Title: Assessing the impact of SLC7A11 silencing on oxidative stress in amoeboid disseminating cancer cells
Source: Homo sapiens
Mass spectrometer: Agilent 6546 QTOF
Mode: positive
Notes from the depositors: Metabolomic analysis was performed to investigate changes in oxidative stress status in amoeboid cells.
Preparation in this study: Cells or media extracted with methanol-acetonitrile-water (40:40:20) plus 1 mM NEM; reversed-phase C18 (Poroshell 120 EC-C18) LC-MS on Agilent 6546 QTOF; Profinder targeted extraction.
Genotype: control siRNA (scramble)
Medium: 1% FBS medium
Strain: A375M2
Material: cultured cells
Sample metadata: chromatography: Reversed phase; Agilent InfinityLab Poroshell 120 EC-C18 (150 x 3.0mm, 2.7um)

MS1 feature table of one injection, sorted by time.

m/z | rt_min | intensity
874.682 | 11.75 | 6.0e3
992.018 | 11.75 | 5.5e3
986.405 | 11.76 | 8.5e3
910.529 | 11.76 | 8.4e3
986.492 | 11.76 | 7.3e3
1168.574 | 11.76 | 6.6e3
990.797 | 11.76 | 6.4e3
345.186 | 11.78 | 8.8e3
1074.690 | 11.78 | 6.0e3
1071.282 | 11.80 | 7.6e3
1171.133 | 11.80 | 5.9e3
339.204 | 11.81 | 1.5e4
148.111 | 11.81 | 8.0e3
239.087 | 11.88 | 1.1e4
134.070 | 11.90 | 1.5e4
443.187 | 11.90 | 9.3e3
1121.857 | 11.93 | 2.2e4
1120.191 | 11.93 | 2.1e4
1201.843 | 11.93 | 2.0e4
1050.564 | 11.93 | 1.9e4
1200.134 | 11.93 | 1.8e4
186.057 | 11.93 | 1.8e4
1120.589 | 11.93 | 1.8e4
1051.678 | 11.93 | 1.7e4
1123.054 | 11.93 | 1.6e4
1121.585 | 11.93 | 1.6e4
1292.440 | 11.93 | 1.6e4
1053.115 | 11.93 | 1.5e4
1203.342 | 11.93 | 1.5e4
1122.919 | 11.93 | 1.4e4
988.701 | 11.93 | 1.4e4
1203.191 | 11.93 | 1.3e4
1051.930 | 11.93 | 1.3e4
988.581 | 11.93 | 1.3e4
1293.989 | 11.93 | 1.3e4
1200.057 | 11.93 | 1.2e4
1199.983 | 11.93 | 1.2e4
1200.635 | 11.93 | 1.2e4
1202.204 | 11.93 | 1.2e4
1292.295 | 11.93 | 1.1e4
989.876 | 11.93 | 1.0e4
1294.527 | 11.93 | 9.7e3
1295.671 | 11.93 | 9.6e3
990.986 | 11.93 | 9.4e3
989.753 | 11.93 | 9.4e3
1054.547 | 11.93 | 9.2e3
1065.609 | 11.93 | 9.0e3
1203.358 | 11.93 | 9.0e3
1119.984 | 11.93 | 8.8e3
1294.126 | 11.93 | 8.8e3
1134.920 | 11.93 | 8.7e3
1126.061 | 11.93 | 8.5e3
1125.987 | 11.93 | 8.3e3
990.109 | 11.93 | 8.2e3
1294.055 | 11.93 | 8.2e3
1215.911 | 11.93 | 8.1e3
1124.731 | 11.93 | 8.1e3
1122.786 | 11.93 | 7.2e3
1137.512 | 11.93 | 7.2e3
1309.521 | 11.93 | 7.2e3
1133.456 | 11.93 | 6.9e3
1206.195 | 11.93 | 6.6e3
1202.345 | 11.93 | 5.9e3
1200.347 | 11.95 | 2.5e4
1200.276 | 11.95 | 2.2e4
1200.203 | 11.95 | 2.2e4
1050.370 | 11.95 | 2.1e4
1051.616 | 11.95 | 2.1e4
1120.258 | 11.95 | 2.0e4
1121.990 | 11.95 | 2.0e4
1121.655 | 11.95 | 2.0e4
1051.742 | 11.95 | 1.9e4
1051.802 | 11.95 | 1.9e4
1120.126 | 11.95 | 1.9e4
1120.524 | 11.95 | 1.8e4
1201.917 | 11.95 | 1.8e4
1201.777 | 11.95 | 1.8e4
1200.418 | 11.95 | 1.8e4
1050.434 | 11.95 | 1.7e4
1050.305 | 11.95 | 1.7e4
1123.323 | 11.95 | 1.7e4
1201.988 | 11.95 | 1.6e4
1050.551 | 11.95 | 1.6e4
1201.560 | 11.95 | 1.5e4
1203.487 | 11.95 | 1.5e4
1292.682 | 11.95 | 1.5e4
1051.865 | 11.95 | 1.5e4
1292.521 | 11.95 | 1.5e4
1294.216 | 11.95 | 1.4e4
1203.272 | 11.95 | 1.4e4
1292.606 | 11.95 | 1.4e4
1124.652 | 11.95 | 1.3e4
1203.416 | 11.95 | 1.3e4
1053.177 | 11.95 | 1.3e4
989.934 | 11.95 | 1.3e4
1051.822 | 11.95 | 1.3e4
1053.051 | 11.95 | 1.2e4
1204.983 | 11.95 | 1.2e4
1050.115 | 11.95 | 1.2e4
1120.058 | 11.95 | 1.2e4
1121.453 | 11.95 | 1.1e4
1295.755 | 11.95 | 1.1e4
1053.241 | 11.95 | 1.1e4
1053.300 | 11.95 | 1.1e4
1121.812 | 11.95 | 1.0e4
1050.742 | 11.95 | 1.0e4
1052.052 | 11.95 | 1.0e4
1124.456 | 11.95 | 9.9e3
1124.253 | 11.95 | 9.9e3
1053.425 | 11.95 | 9.8e3
1054.363 | 11.95 | 9.5e3
1124.785 | 11.95 | 9.5e3
1292.760 | 11.95 | 9.2e3
1122.187 | 11.95 | 9.1e3
1133.517 | 11.95 | 9.1e3
1205.053 | 11.95 | 9.0e3
1295.909 | 11.95 | 8.9e3
1212.629 | 11.95 | 8.7e3
1133.591 | 11.95 | 8.3e3
990.170 | 11.95 | 8.3e3
1053.129 | 11.95 | 8.3e3
1204.777 | 11.95 | 8.2e3
1202.273 | 11.95 | 8.1e3
1063.918 | 11.95 | 7.6e3
1294.605 | 11.95 | 7.5e3
1295.829 | 11.95 | 7.5e3
1218.757 | 11.95 | 7.5e3
1050.061 | 11.95 | 7.5e3
1134.986 | 11.95 | 7.4e3
1135.185 | 11.95 | 7.3e3
1204.919 | 11.95 | 7.3e3
1214.482 | 11.95 | 7.2e3
1201.703 | 11.96 | 1.7e4
1050.492 | 11.96 | 1.7e4
1294.301 | 11.96 | 1.6e4
1292.454 | 11.96 | 1.5e4
1203.631 | 11.96 | 1.4e4
1202.130 | 11.96 | 1.4e4
1050.177 | 11.96 | 1.3e4
1124.383 | 11.96 | 1.1e4
1204.838 | 11.96 | 9.4e3
1125.917 | 11.96 | 9.4e3
990.053 | 11.96 | 9.1e3
1124.851 | 11.96 | 8.5e3
991.354 | 11.96 | 8.5e3
1122.846 | 11.96 | 8.5e3
991.292 | 11.96 | 8.5e3
1202.080 | 11.96 | 8.4e3
1121.392 | 11.96 | 8.0e3
1123.409 | 11.96 | 7.9e3
988.463 | 11.96 | 7.4e3
1133.390 | 11.96 | 7.0e3
1054.670 | 11.96 | 6.7e3
1203.772 | 11.96 | 6.6e3
988.636 | 11.98 | 1.2e4
1051.986 | 11.98 | 1.2e4
1054.615 | 11.98 | 9.5e3
1203.062 | 11.98 | 8.6e3
1128.590 | 11.98 | 8.0e3
991.344 | 11.98 | 7.3e3
244.155 | 12.00 | 2.6e4
335.209 | 12.00 | 1.5e4
190.084 | 12.00 | 1.3e4
345.185 | 12.00 | 1.0e4
1292.214 | 12.00 | 1.0e4
1090.730 | 12.00 | 6.8e3
140.949 | 12.00 | 6.5e3
246.932 | 12.01 | 6.5e3
1090.553 | 12.01 | 5.3e3
374.902 | 12.03 | 6.7e3
880.079 | 12.03 | 6.5e3
879.672 | 12.03 | 5.7e3
214.926 | 12.05 | 9.9e3
879.874 | 12.05 | 9.4e3
443.186 | 12.05 | 6.0e3
279.118 | 12.06 | 8.4e3
566.841 | 12.06 | 5.9e3
372.150 | 12.10 | 2.1e4
335.096 | 12.10 | 1.3e4
120.079 | 12.10 | 1.2e4
103.053 | 12.10 | 8.9e3
130.064 | 12.10 | 7.1e3
350.167 | 12.10 | 6.0e3
218.938 | 12.10 | 5.9e3
104.048 | 12.10 | 5.8e3
331.206 | 12.25 | 2.4e4
1104.353 | 12.28 | 6.4e3
1012.655 | 12.28 | 5.8e3
934.912 | 12.30 | 7.7e3
936.455 | 12.30 | 6.4e3
934.835 | 12.31 | 7.8e3
1071.614 | 12.31 | 7.3e3
934.992 | 12.31 | 6.5e3
934.609 | 12.31 | 6.3e3
1073.532 | 12.31 | 6.2e3
936.678 | 12.31 | 5.6e3
1082.805 | 12.33 | 1.1e4
982.402 | 12.33 | 1.1e4
918.221 | 12.33 | 1.0e4
906.682 | 12.33 | 9.7e3
